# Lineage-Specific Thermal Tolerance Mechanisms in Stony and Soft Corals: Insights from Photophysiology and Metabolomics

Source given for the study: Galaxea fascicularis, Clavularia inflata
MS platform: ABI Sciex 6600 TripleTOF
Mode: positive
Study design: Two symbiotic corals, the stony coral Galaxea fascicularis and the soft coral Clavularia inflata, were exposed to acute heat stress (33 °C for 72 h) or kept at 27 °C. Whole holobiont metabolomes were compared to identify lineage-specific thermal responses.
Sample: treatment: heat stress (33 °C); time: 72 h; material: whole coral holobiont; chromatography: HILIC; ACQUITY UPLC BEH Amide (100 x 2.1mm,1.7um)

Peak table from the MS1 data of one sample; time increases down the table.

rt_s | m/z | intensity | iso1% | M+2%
359 | 134.071 | 3.5e6 | - | -
359 | 111.055 | 3.3e6 | - | -
359 | 159.113 | 3.2e6 | - | -
359 | 120.056 | 3.1e6 | - | -
359 | 186.077 | 1.7e6 | - | -
359 | 130.086 | 1.7e6 | - | -
359 | 200.093 | 1.5e6 | - | -
359 | 228.145 | 1.5e6 | - | -
359 | 176.082 | 1.4e6 | - | -
359 | 115.050 | 1.2e6 | - | -
359 | 191.093 | 8.2e5 | - | -
360 | 83.060 | 9.0e6 | 6 | -
360 | 126.077 | 8.8e6 | - | -
360 | 381.079 | 7.1e6 | - | -
360 | 112.062 | 5.6e6 | - | -
360 | 82.065 | 5.4e6 | - | -
360 | 111.067 | 4.4e6 | - | -
360 | 135.067 | 3.3e6 | - | -
360 | 125.071 | 2.6e6 | - | -
360 | 88.076 | 2.3e6 | - | -
360 | 121.089 | 1.7e6 | - | -
360 | 154.084 | 1.7e6 | - | -
360 | 90.055 | 1.5e6 | - | -
360 | 73.076 | 1.3e6 | - | -
360 | 154.072 | 1.1e6 | - | -
360 | 170.071 | 1.0e6 | - | -
360 | 127.087 | 1.0e6 | - | -
360 | 127.061 | 1.0e6 | - | -
360 | 212.093 | 9.7e5 | - | -
360 | 208.118 | 9.0e5 | - | -
360 | 130.061 | 8.8e5 | - | -
360 | 154.061 | 8.7e5 | - | -
360 | 226.108 | 8.1e5 | - | -
360 | 365.105 | 6.2e6 | 13 | -
360 | 110.071 | 5.8e6 | - | -
360 | 190.144 | 5.3e6 | 11 | -
360 | 171.076 | 4.9e6 | - | -
360 | 100.051 | 4.1e6 | - | -
360 | 125.082 | 3.4e6 | - | -
360 | 117.066 | 3.1e6 | - | -
360 | 297.185 | 2.8e6 | - | -
360 | 161.082 | 2.7e6 | - | -
360 | 193.120 | 2.5e6 | - | -
360 | 164.093 | 2.4e6 | - | -
360 | 150.077 | 2.3e6 | - | -
360 | 99.067 | 2.3e6 | - | -
360 | 127.073 | 1.9e6 | - | -
360 | 201.088 | 1.5e6 | - | -
360 | 111.092 | 1.5e6 | - | -
360 | 183.061 | 1.5e6 | - | -
360 | 173.092 | 1.1e6 | - | -
360 | 315.195 | 1.1e6 | - | -
360 | 243.170 | 1.1e6 | - | -
360 | 165.077 | 1.0e6 | - | -
360 | 103.050 | 1.0e6 | - | -
360 | 191.074 | 9.7e5 | - | -
360 | 178.097 | 8.8e5 | - | -
361 | 108.056 | 4.1e6 | - | -
361 | 163.071 | 3.4e6 | - | -
361 | 123.067 | 1.6e6 | - | -
361 | 214.109 | 1.3e6 | - | -
361 | 151.073 | 9.3e5 | - | -
361 | 178.072 | 9.0e5 | - | -
362 | 275.124 | 4.0e6 | - | -
362 | 359.181 | 2.8e6 | - | -
362 | 85.051 | 1.8e6 | - | -
362 | 303.191 | 1.6e6 | - | -
362 | 114.066 | 1.6e6 | - | -
362 | 158.071 | 1.4e6 | - | -
362 | 235.129 | 1.1e6 | - | -
362 | 140.093 | 1.1e6 | - | -
362 | 406.207 | 8.8e5 | - | -
362 | 192.135 | 4.0e6 | - | -
362 | 192.114 | 3.9e6 | - | -
362 | 149.082 | 2.8e6 | - | -
362 | 173.082 | 2.3e6 | - | -
362 | 164.082 | 1.3e6 | - | -
362 | 216.124 | 1.1e6 | - | -
362 | 184.087 | 8.8e5 | - | -
362 | 161.071 | 8.2e5 | - | -
363 | 82.065 | 4.1e6 | - | -
363 | 160.108 | 2.3e6 | - | -
363 | 175.098 | 2.0e6 | - | -
363 | 72.081 | 1.9e6 | - | -
363 | 175.108 | 1.4e6 | - | -
363 | 204.087 | 1.4e6 | - | -
363 | 91.050 | 1.2e6 | - | -
363 | 75.055 | 1.1e6 | - | -
363 | 146.071 | 1.1e6 | - | -
364 | 177.087 | 9.3e6 | - | -
364 | 99.055 | 6.9e6 | - | -
364 | 96.056 | 5.7e6 | - | -
364 | 110.071 | 5.2e6 | - | -
364 | 84.056 | 4.6e6 | - | -
364 | 194.127 | 4.0e6 | - | -
364 | 186.112 | 3.4e6 | - | -
364 | 111.055 | 3.2e6 | - | -
364 | 144.077 | 1.7e6 | - | -
364 | 216.098 | 1.7e6 | - | -
364 | 136.062 | 1.6e6 | - | -
364 | 192.138 | 1.5e6 | - | -
364 | 193.082 | 1.4e6 | - | -
364 | 88.022 | 1.1e6 | - | -
364 | 147.067 | 1.1e6 | - | -
364 | 133.076 | 1.0e6 | - | -
364 | 139.098 | 8.9e5 | - | -
364 | 229.155 | 1.0e7 | 14 | -
364 | 170.118 | 5.9e6 | - | -
364 | 222.133 | 4.2e6 | - | -
364 | 204.123 | 3.1e6 | - | -
364 | 250.128 | 2.2e6 | - | -
364 | 159.066 | 1.4e6 | - | -
364 | 174.103 | 1.2e6 | - | -
364 | 179.093 | 1.2e6 | - | -
364 | 240.063 | 9.0e5 | - | -
364 | 186.102 | 8.4e5 | - | -
365 | 184.097 | 5.7e6 | - | -
365 | 142.086 | 4.8e6 | - | -
365 | 156.102 | 1.3e6 | - | -
365 | 158.081 | 1.1e6 | - | -
365 | 176.118 | 1.0e6 | - | -
366 | 206.139 | 2.8e6 | - | -
366 | 196.097 | 2.1e6 | - | -
366 | 317.134 | 1.9e6 | - | -
366 | 286.064 | 1.5e6 | - | -
366 | 180.978 | 9.5e5 | - | -
366 | 341.169 | 8.9e5 | - | -
366 | 246.071 | 4.2e6 | - | -
366 | 104.071 | 3.8e6 | - | -
366 | 86.060 | 2.4e6 | - | -
366 | 132.077 | 2.0e6 | - | -
366 | 328.074 | 1.5e6 | - | -
366 | 144.927 | 8.1e5 | - | -
367 | 247.004 | 3.8e6 | - | -
367 | 214.104 | 1.5e6 | - | -
368 | 184.133 | 3.7e6 | - | -
368 | 245.001 | 2.9e6 | - | -
368 | 223.019 | 2.7e6 | - | -
368 | 352.968 | 1.0e6 | - | -
368 | 182.079 | 6.3e6 | - | -
368 | 329.007 | 4.4e6 | - | -
368 | 344.984 | 2.7e6 | - | -
368 | 426.987 | 1.2e6 | - | -
369 | 168.946 | 1.1e7 | - | -
369 | 241.154 | 1.1e7 | 18 | -
369 | 1016.659 | 5.6e6 | - | -
369 | 129.957 | 5.0e6 | - | -
369 | 636.793 | 4.4e6 | - | -
369 | 815.747 | 3.3e6 | - | -
369 | 845.758 | 3.0e6 | - | -
369 | 130.958 | 3.0e6 | - | -
369 | 128.947 | 2.7e6 | - | -
369 | 128.959 | 2.6e6 | - | -
369 | 804.758 | 2.4e6 | - | -
369 | 773.757 | 2.1e6 | - | -
369 | 358.892 | 2.1e6 | - | -
369 | 1122.624 | 2.0e6 | 75 | -
369 | 381.878 | 2.0e6 | - | -
369 | 529.853 | 1.6e6 | - | -
369 | 762.765 | 1.5e6 | - | -
369 | 516.974 | 1.3e6 | - | -
369 | 358.917 | 1.3e6 | - | -
369 | 732.255 | 1.3e6 | - | -
369 | 318.900 | 1.1e6 | - | -
369 | 424.888 | 1.1e6 | - | -
369 | 1060.647 | 9.2e5 | - | -
369 | 718.796 | 9.0e5 | - | -
369 | 598.977 | 8.9e5 | - | -
370 | 822.741 | 8.3e6 | - | -
370 | 848.720 | 6.6e6 | - | -
370 | 753.747 | 4.6e6 | 16 | -
370 | 923.684 | 4.4e6 | 14 | -
370 | 1029.649 | 4.2e6 | - | -
370 | 965.676 | 2.9e6 | - | -
370 | 1018.658 | 2.9e6 | - | -
370 | 910.722 | 2.3e6 | - | -
370 | 996.667 | 2.3e6 | - | -
370 | 1188.596 | 2.1e6 | - | -
370 | 73.197 | 1.8e6 | - | -
370 | 210.956 | 1.8e6 | - | -
370 | 818.222 | 1.7e6 | - | -
370 | 871.204 | 1.6e6 | 125 | -
370 | 689.775 | 1.6e6 | - | -
370 | 583.810 | 1.6e6 | - | -
370 | 844.724 | 1.5e6 | - | -
370 | 1100.668 | 1.2e6 | - | -
370 | 891.205 | 1.2e6 | - | -
370 | 570.846 | 1.1e6 | - | -
370 | 838.728 | 1.0e6 | - | -
370 | 424.864 | 1.0e6 | - | -
370 | 796.740 | 9.3e5 | - | -
370 | 77.641 | 9.2e5 | - | -
370 | 877.747 | 8.8e5 | - | -
370 | 365.105 | 8.3e5 | - | -
370 | 976.667 | 1.0e7 | 16 | -
370 | 943.687 | 5.4e6 | 16 | -
370 | 846.743 | 4.3e6 | - | -
370 | 499.828 | 3.9e6 | - | -
370 | 593.809 | 3.6e6 | - | -
370 | 752.757 | 3.6e6 | - | -
370 | 77.969 | 3.5e6 | - | -
370 | 838.810 | 3.4e6 | - | -
370 | 700.766 | 3.1e6 | - | -
370 | 890.941 | 2.7e6 | - | -
370 | 1058.671 | 2.5e6 | - | -
370 | 899.727 | 2.3e6 | - | -
370 | 964.686 | 1.9e6 | - | -
370 | 835.756 | 1.8e6 | - | -
370 | 941.719 | 1.7e6 | - | -
370 | 921.711 | 1.7e6 | - | -
370 | 992.698 | 1.5e6 | 86 | -
370 | 614.812 | 1.4e6 | - | -
370 | 888.713 | 1.4e6 | - | -
370 | 924.187 | 1.3e6 | - | -
370 | 847.734 | 1.3e6 | - | -
370 | 836.742 | 1.2e6 | - | -
370 | 84.971 | 1.1e6 | - | -
370 | 802.779 | 1.1e6 | - | -
370 | 647.782 | 1.1e6 | - | -
370 | 1143.634 | 1.1e6 | 100 | -
370 | 172.980 | 1.0e6 | - | -
370 | 400.903 | 1.0e6 | - | -
370 | 241.975 | 8.5e5 | - | -
370 | 1083.635 | 8.1e5 | - | -
371 | 708.887 | 1.2e7 | 18 | -
371 | 726.936 | 1.2e7 | 13 | -
371 | 774.858 | 1.2e7 | 12 | -
371 | 578.961 | 1.1e7 | 16 | -
371 | 822.782 | 8.4e6 | 13 | -
371 | 817.720 | 8.3e6 | 15 | -
371 | 780.769 | 8.3e6 | 46 | 25
371 | 832.900 | 7.4e6 | - | -
371 | 798.819 | 7.3e6 | - | -
371 | 702.975 | 7.2e6 | 19 | -
371 | 756.808 | 6.9e6 | 41 | -
371 | 646.794 | 6.4e6 | - | -
371 | 790.889 | 6.1e6 | - | -
371 | 808.939 | 6.0e6 | 18 | -
371 | 666.790 | 5.8e6 | 27 | -
371 | 856.861 | 5.6e6 | - | -
371 | 814.850 | 5.1e6 | - | -
371 | 719.773 | 5.1e6 | 55 | -
371 | 594.802 | 4.9e6 | - | -
371 | 687.796 | 4.3e6 | - | -
371 | 660.964 | 4.1e6 | - | -
371 | 597.011 | 4.1e6 | - | -
371 | 928.746 | 3.8e6 | - | -
371 | 707.792 | 3.6e6 | - | -
371 | 901.702 | 3.6e6 | - | -
371 | 862.773 | 3.6e6 | 40 | -
371 | 760.774 | 3.5e6 | - | -
371 | 784.977 | 3.5e6 | - | -
371 | 390.994 | 3.4e6 | - | -
371 | 606.294 | 3.4e6 | - | -
371 | 886.732 | 3.3e6 | - | -
371 | 805.738 | 3.3e6 | - | -
371 | 766.928 | 3.3e6 | - | -
371 | 254.983 | 3.1e6 | - | -
371 | 541.819 | 3.0e6 | - | -
371 | 728.797 | 2.9e6 | 28 | -
371 | 472.997 | 2.8e6 | - | -
371 | 540.830 | 2.8e6 | - | -
371 | 769.798 | 2.7e6 | - | -
371 | 952.706 | 2.7e6 | - | -
371 | 904.783 | 2.7e6 | - | -
371 | 880.822 | 2.7e6 | - | -
371 | 748.793 | 2.6e6 | - | -
371 | 914.903 | 2.5e6 | - | -
371 | 938.863 | 2.5e6 | - | -
371 | 911.704 | 2.4e6 | - | -
371 | 793.761 | 2.3e6 | - | -
371 | 953.695 | 2.2e6 | - | -
371 | 906.763 | 2.1e6 | - | -
371 | 168.099 | 2.0e6 | - | -
371 | 834.762 | 2.0e6 | - | -
371 | 1005.690 | 2.0e6 | - | -
371 | 622.833 | 2.0e6 | - | -
371 | 984.686 | 2.0e6 | 65 | -
371 | 810.800 | 1.9e6 | - | -
371 | 879.720 | 1.9e6 | - | -
371 | 872.892 | 1.9e6 | - | -
371 | 1164.637 | 1.8e6 | - | -
371 | 908.745 | 1.8e6 | - | -
371 | 765.241 | 1.7e6 | - | -
371 | 962.825 | 1.7e6 | - | -
371 | 679.014 | 1.6e6 | - | -
371 | 849.222 | 1.5e6 | 65 | -
371 | 866.980 | 1.4e6 | - | -
371 | 889.747 | 1.4e6 | - | -
371 | 278.944 | 1.3e6 | - | -
371 | 252.928 | 1.2e6 | - | -
371 | 553.312 | 1.1e6 | - | -
371 | 916.762 | 1.0e6 | - | -
371 | 87.977 | 1.0e6 | - | -
371 | 977.169 | 9.7e5 | 165 | -
371 | 74.322 | 9.0e5 | - | -
371 | 1047.685 | 8.4e5 | - | -
371 | 71.659 | 8.4e5 | - | -
372 | 716.817 | 1.2e7 | 13 | -
372 | 732.848 | 9.5e6 | 19 | -
372 | 572.807 | 9.5e6 | - | -
372 | 784.736 | 8.3e6 | - | -
372 | 684.925 | 8.3e6 | 23 | -
372 | 731.753 | 7.2e6 | 14 | -
372 | 890.704 | 5.3e6 | - | -
372 | 826.739 | 5.0e6 | 13 | -
372 | 147.115 | 4.9e6 | - | -
372 | 806.729 | 4.4e6 | - | -
372 | 866.729 | 3.2e6 | - | -
372 | 659.778 | 3.0e6 | 42 | -
372 | 864.750 | 2.9e6 | - | -
372 | 858.722 | 2.3e6 | - | -
372 | 1135.613 | 2.2e6 | - | -
372 | 824.758 | 2.2e6 | - | -
372 | 931.703 | 2.2e6 | - | -
372 | 466.842 | 2.1e6 | - | -
372 | 1034.710 | 2.1e6 | - | -
372 | 930.726 | 2.1e6 | - | -
372 | 659.276 | 2.0e6 | - | -
372 | 569.847 | 2.0e6 | - | -
372 | 1102.628 | 2.0e6 | - | -
372 | 679.272 | 1.9e6 | 76 | -
372 | 804.731 | 1.9e6 | - | -
372 | 109.026 | 1.7e6 | - | -
372 | 1007.668 | 1.7e6 | - | -
372 | 896.854 | 1.6e6 | - | -
372 | 796.240 | 1.6e6 | - | -
372 | 900.715 | 1.5e6 | - | -
372 | 860.213 | 1.4e6 | - | -
372 | 1155.610 | 1.3e6 | - | -
372 | 1037.668 | 1.2e6 | 101 | -
372 | 667.293 | 1.2e6 | - | -
372 | 148.993 | 1.1e6 | - | -
372 | 1078.678 | 1.1e6 | - | -
372 | 573.308 | 1.1e6 | - | -
372 | 772.755 | 1.0e6 | - | -
372 | 983.711 | 1.0e6 | - | -
372 | 981.731 | 1.0e6 | - | -
372 | 764.693 | 1.0e6 | - | -
372 | 413.860 | 9.7e5 | - | -
372 | 1050.149 | 9.6e5 | - | -
372 | 530.853 | 9.5e5 | - | -
372 | 741.281 | 9.5e5 | - | -
372 | 807.229 | 9.2e5 | - | -
372 | 1140.677 | 8.6e5 | - | -
372 | 674.806 | 1.1e7 | 20 | -
372 | 678.770 | 1.1e7 | 13 | -
372 | 837.723 | 9.2e6 | - | -
372 | 795.738 | 7.2e6 | - | -
372 | 859.711 | 5.6e6 | 13 | -
372 | 932.703 | 4.8e6 | - | -
372 | 742.756 | 4.0e6 | - | -
372 | 519.824 | 3.5e6 | - | -
372 | 1049.647 | 3.2e6 | - | -
372 | 912.693 | 2.9e6 | - | -
372 | 1017.668 | 2.2e6 | - | -
372 | 626.291 | 1.9e6 | 65 | -
372 | 838.224 | 1.8e6 | - | -
372 | 794.751 | 1.6e6 | - | -
372 | 354.895 | 1.6e6 | - | -
372 | 1030.150 | 1.4e6 | - | -
372 | 382.879 | 1.4e6 | - | -
372 | 785.239 | 1.3e6 | - | -
372 | 709.785 | 1.3e6 | - | -
372 | 944.191 | 1.3e6 | - | -
372 | 913.195 | 1.2e6 | - | -
372 | 1036.691 | 1.1e6 | - | -
372 | 1113.632 | 1.1e6 | - | -
372 | 766.744 | 1.1e6 | - | -
372 | 107.073 | 1.1e6 | - | -
372 | 888.736 | 1.0e6 | - | -
372 | 827.239 | 1.0e6 | 65 | -
372 | 956.689 | 9.6e5 | - | -
372 | 236.922 | 9.5e5 | - | -
373 | 208.938 | 5.5e6 | - | -
373 | 1082.632 | 5.0e6 | - | -
373 | 314.903 | 3.7e6 | - | -
373 | 420.867 | 1.8e6 | - | -
373 | 712.258 | 1.7e6 | 81 | -
373 | 994.703 | 1.4e6 | - | -
373 | 966.178 | 1.1e6 | - | -
373 | 448.850 | 1.1e6 | - | -
373 | 606.795 | 1.0e6 | - | -
373 | 868.730 | 9.9e5 | - | -
374 | 262.981 | 2.4e6 | - | -
374 | 235.921 | 2.0e6 | - | -
374 | 530.829 | 1.5e6 | - | -
375 | 281.105 | 1.4e6 | - | -
375 | 193.053 | 1.2e7 | - | -
375 | 347.145 | 9.7e6 | - | -
375 | 176.128 | 8.4e6 | - | -
375 | 274.126 | 4.5e6 | - | -
375 | 110.071 | 3.6e6 | - | -
375 | 215.052 | 3.1e6 | - | -
375 | 108.056 | 2.6e6 | - | -
375 | 180.979 | 1.1e6 | - | -
376 | 126.077 | 5.5e6 | - | -
376 | 278.140 | 9.2e5 | - | -
376 | 71.013 | 8.3e5 | - | -
377 | 99.044 | 7.9e6 | - | -
